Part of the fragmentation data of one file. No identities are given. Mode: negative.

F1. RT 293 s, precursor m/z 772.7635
167.9127 33
311.3176 27
331.7098 35
403.0436 30
442.8080 100
460.8158 58
478.8279 46

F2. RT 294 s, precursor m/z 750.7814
96.9696 87
194.9460 20
201.0759 15
216.9306 21
394.3819 18
420.8237 79
438.8374 58
456.8451 100
538.6984 16
590.6504 18
612.1214 18
635.6664 18

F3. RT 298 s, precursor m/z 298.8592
54.9486 50
54.9513 50
195.0221 59
243.1880 64
275.8354 55
276.0317 58
280.8112 100
293.2358 57

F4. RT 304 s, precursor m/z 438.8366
78.9588 57
90.0313 40
96.9696 100
249.8731 39
300.8657 70
325.3092 40

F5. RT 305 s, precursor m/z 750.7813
96.9697 23
127.8647 9
194.9466 23
216.9291 12
239.1804 9
279.1373 10
318.8769 13
420.8242 58
438.8378 38
456.8480 100
496.4446 11
527.9167 13
713.8706 11
724.1439 10

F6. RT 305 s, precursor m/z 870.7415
76.0871 63
92.9214 71
150.8804 72
478.8293 100

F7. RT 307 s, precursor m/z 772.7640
96.9699 25
176.0270 22
180.1511 22
302.0517 28
318.8740 27
390.7822 27
424.7978 28
442.8079 100
460.8198 92
478.8256 38
537.2417 27

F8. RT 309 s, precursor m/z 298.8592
76.8810 96
173.8351 100
197.8479 95

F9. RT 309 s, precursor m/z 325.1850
57.8747 1
183.0112 1
202.0101 1
325.1846 100

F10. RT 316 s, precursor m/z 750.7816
86.9822 12
96.9697 56
165.1142 14
176.9356 17
180.9333 13
194.9477 20
216.9291 44
285.0299 15
420.8253 28
438.8348 52
456.8485 100
485.1671 14

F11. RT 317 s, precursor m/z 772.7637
54.0139 16
79.0975 19
87.8615 22
96.9697 48
114.1435 20
194.9472 28
424.7935 36
442.8060 100
460.8191 92
478.8312 43
522.7729 27
730.1008 27

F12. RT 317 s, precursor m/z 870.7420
70.9587 64
73.0053 64
79.0721 70
96.9701 97
116.9736 75
139.9007 78
268.3188 78
460.8170 100
743.2192 96

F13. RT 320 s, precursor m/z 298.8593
66.0428 68
76.0306 84
147.0529 83
153.9936 81
186.0805 100
186.0989 81

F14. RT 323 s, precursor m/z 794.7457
73.9240 45
88.0013 52
91.0461 56
96.9694 80
141.9337 49
256.7658 62
526.7463 100
545.7172 55
580.7742 63
663.5486 60
779.2124 58
787.0508 55

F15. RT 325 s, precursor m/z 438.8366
78.9584 25
89.0063 18
96.9696 100
115.9743 22
127.9606 21
207.0340 21
300.8665 30
322.8424 24
435.2585 20

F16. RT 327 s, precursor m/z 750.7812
96.9695 17
116.9192 10
194.9459 15
216.9290 12
307.7244 12
318.8756 13
336.8893 13
420.8292 43
438.8362 47
456.8457 100
463.8303 10
691.8455 12

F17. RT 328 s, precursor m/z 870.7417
347.7393 51
460.8109 52
478.2495 48
576.8074 100

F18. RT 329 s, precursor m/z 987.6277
93.9895 13
96.9698 16
205.1604 19
213.1670 16
216.1208 26
315.1074 20
347.8332 16
446.3250 18
457.3037 18
533.2722 36
751.4459 22
969.6161 100

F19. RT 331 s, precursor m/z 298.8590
58.9592 83
270.7775 100

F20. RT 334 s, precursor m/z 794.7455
96.9696 68
272.2120 71
282.9009 84
351.2091 82
464.7908 100
550.1943 73

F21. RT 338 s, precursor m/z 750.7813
69.0007 9
96.9697 41
156.9892 8
194.9463 31
216.9288 13
318.8764 11
408.4887 9
420.8244 39
438.8336 33
456.8474 100
522.6636 8
525.3607 10

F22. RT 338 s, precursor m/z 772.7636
96.9695 29
176.9355 20
184.1135 21
194.9464 27
201.7684 20
229.2829 17
442.8060 80
460.8149 88
478.8275 100
657.0136 27

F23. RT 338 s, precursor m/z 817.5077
96.9697 8
164.8407 8
194.9464 10
221.8013 8
242.2236 9
279.2327 100
327.2319 19
490.4672 10
550.0599 8
637.5914 10
686.5275 9

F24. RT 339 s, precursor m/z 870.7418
95.0258 40
96.9698 83
194.9464 100
426.9806 50
442.8066 54
478.8306 95
590.4328 46

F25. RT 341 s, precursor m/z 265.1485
96.9601 28
152.1647 1
167.4882 1
265.1480 100

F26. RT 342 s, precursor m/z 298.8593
53.9802 92
83.7203 80
94.1470 100
138.2734 84
223.5123 97

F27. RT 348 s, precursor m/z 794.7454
67.0076 65
70.9215 72
75.9114 64
158.0857 84
170.1515 83
284.7132 73
464.7905 100
526.7433 98
562.7700 77

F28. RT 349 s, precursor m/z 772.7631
88.9535 17
96.9695 45
101.0670 19
102.9483 17
147.8534 17
189.2078 21
194.9467 26
239.0228 21
424.7955 30
442.8072 100
460.8159 95
478.8269 83

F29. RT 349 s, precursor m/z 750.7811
76.0655 11
78.9586 13
96.9696 27
136.1638 12
194.9471 25
216.9288 17
318.8768 13
420.8264 74
438.8373 56
456.8464 100

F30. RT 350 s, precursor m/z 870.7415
77.9644 47
91.0992 39
96.9699 66
442.8095 97
460.8153 58
576.8036 100

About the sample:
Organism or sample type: Homo sapiens
Acquired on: Thermo Q Exactive Orbitrap
Preparation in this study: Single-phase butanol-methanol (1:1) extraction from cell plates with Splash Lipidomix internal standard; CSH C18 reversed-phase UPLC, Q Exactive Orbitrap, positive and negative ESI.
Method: negative polarity, reversed-phase C18
Strain: LNCaP AI
Extract: butanol-methanol (1:1)
Material: LNCaP AI cells
Sample: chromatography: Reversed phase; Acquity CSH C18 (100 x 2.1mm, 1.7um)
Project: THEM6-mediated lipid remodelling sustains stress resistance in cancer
